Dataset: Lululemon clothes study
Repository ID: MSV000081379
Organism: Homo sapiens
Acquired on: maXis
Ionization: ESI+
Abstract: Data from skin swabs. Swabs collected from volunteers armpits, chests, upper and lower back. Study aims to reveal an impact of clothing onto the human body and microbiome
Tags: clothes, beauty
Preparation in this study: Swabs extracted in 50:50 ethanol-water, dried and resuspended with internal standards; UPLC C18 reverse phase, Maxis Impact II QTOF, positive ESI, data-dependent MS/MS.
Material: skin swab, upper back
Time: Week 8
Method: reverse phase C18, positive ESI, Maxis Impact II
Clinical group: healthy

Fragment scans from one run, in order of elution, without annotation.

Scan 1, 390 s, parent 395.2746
155.1478:155 165.1287:141 227.0429:113 248.0412:162 259.0920:281 292.2274:141 311.1916:113 312.9858:141 320.0220:113 327.1472:141 331.2337:127 339.0428:98 375.1628:239 393.2268:162 393.2618:605 393.2900:155 395.2776:999

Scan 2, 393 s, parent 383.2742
115.1186:323 163.1208:208 217.1574:216 229.0728:180 258.1920:101 293.1814:165 311.1915:180 344.1515:158 359.2200:288 364.7252:151 380.7339:244 381.2509:208 383.2729:999

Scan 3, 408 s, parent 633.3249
206.9414:127 239.0902:147 249.1399:93 284.8629:64 305.2407:73 315.9803:152 317.1779:64 332.8010:83 358.8122:147 396.1700:78 396.2017:113 397.2846:171 410.6610:44 436.0176:49 507.2183:127 513.3817:98 513.4537:73 515.3733:64 554.4319:166 613.5763:122 615.1558:78 630.4780:83 631.4134:122 633.3271:999

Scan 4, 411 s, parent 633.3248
155.0807:181 228.9854:123 274.1099:82 295.1555:88 317.1392:140 381.1887:105 381.2975:93 393.1793:123 395.3343:152 423.1812:123 425.7866:193 466.7649:105 469.3499:99 475.9612:123 481.3114:64 484.7385:152 503.0248:76 504.3433:93 513.3605:129 514.3750:105 530.3413:123 534.4355:53 553.4077:169 567.2431:152 586.3836:129 601.5016:93 604.2692:93 629.5786:76 631.3888:146 633.3256:999

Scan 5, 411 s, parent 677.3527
137.0851:132 155.1031:122 255.1578:83 265.1048:117 276.9428:136 298.0640:88 304.1529:146 334.0886:122 337.1239:141 337.2300:102 340.2538:127 353.2361:88 365.1436:171 432.1923:122 435.3362:127 480.8004:88 489.3400:88 502.0917:88 548.2663:112 550.6330:102 554.3732:88 557.3875:156 558.0930:83 558.4103:102 576.4102:102 577.5248:93 597.4692:117 598.4388:88 599.4666:88 619.4312:136 629.3987:161 629.8935:224 641.4567:141 657.4941:78 675.4830:78 677.3472:999

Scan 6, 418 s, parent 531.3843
86.0971:34 99.1209:34 117.0884:33 149.0618:45 204.0613:31 214.9939:31 225.1113:33 262.8398:53 267.1221:19 280.9773:38 348.2904:34 349.0453:34 417.2006:19 430.2237:25 471.3192:16 474.1510:25 475.0621:15 484.3394:24 491.0020:28 494.3172:31 507.5199:40 508.0396:27 511.0379:27 512.4119:27 527.2134:15 527.8263:21 529.3453:52 531.3871:999

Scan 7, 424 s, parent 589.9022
87.0478:768 89.0612:999 117.0907:871 141.1865:897 151.0942:563 159.1270:845 175.1098:435 210.1858:666 233.0811:538 291.1834:512 305.2481:666 325.2446:538 331.1795:640 341.2246:640 355.7561:563 383.1784:538 399.2803:512 421.2337:563 461.7877:384 462.9910:615 482.7328:384 483.1223:512 492.9241:410 504.2364:768 512.7147:538 543.0983:692 553.7173:563 568.6436:948 569.3134:589 571.8680:563 579.4124:461 581.3843:640

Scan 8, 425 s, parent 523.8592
89.0612:358 90.0629:419 97.1168:382 117.0972:444 133.0877:999 166.0974:481 177.1073:345 210.1164:358 221.1402:370 254.1440:321 285.2787:579 286.2125:432 298.1638:370 327.2084:333 327.7562:407 371.2156:321 377.2177:530 378.2278:321 407.2343:358 417.2375:358 417.7420:321 469.2422:333 477.4875:456 504.7549:333 513.3503:395 513.8784:321 515.3918:358 516.3508:382 523.8563:382

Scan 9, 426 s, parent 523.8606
89.0471:400 89.0612:999 111.0714:575 117.0926:350 133.0867:787 139.1257:375 167.0946:612 177.1123:450 200.0976:337 210.1124:599 221.0305:500 223.1495:400 232.1241:387 241.2506:737 283.1755:437 286.2082:475 305.1572:362 308.2298:350 333.1786:362 334.2157:400 371.3342:437 400.2513:350 417.2411:999 421.2433:375 427.3040:475 439.3423:487 492.2559:350 503.2791:450 515.3481:375 515.8547:537

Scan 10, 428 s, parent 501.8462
89.0590:323 99.1169:401 117.0969:411 133.0870:823 155.0731:313 155.1759:274 169.0956:323 177.1130:313 178.1133:304 189.1036:372 210.1104:294 221.1356:264 232.1269:274 254.1374:362 276.1576:313 289.1610:382 298.1703:372 333.1815:637 351.2175:372 377.2191:568 385.1137:323 401.2119:333 463.2516:255 479.2466:264 483.3534:274 493.2106:294 493.3273:999 493.8521:392

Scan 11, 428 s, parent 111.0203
97.0127:888 106.0155:999 111.0231:799

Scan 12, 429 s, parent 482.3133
85.0673:172 85.1040:151 89.0573:134 113.1293:146 133.0910:125 178.1175:151 193.1114:108 198.2399:112 211.1191:108 276.1180:99 285.1755:138 289.1679:138 351.1953:142 352.7495:103 361.2532:103 374.2103:121 376.1892:112 386.1541:125 422.2024:134 435.1490:146 441.8086:121 455.1988:125 464.7832:125 471.7905:142 471.8221:185 479.2468:108 479.7701:138 482.3148:999
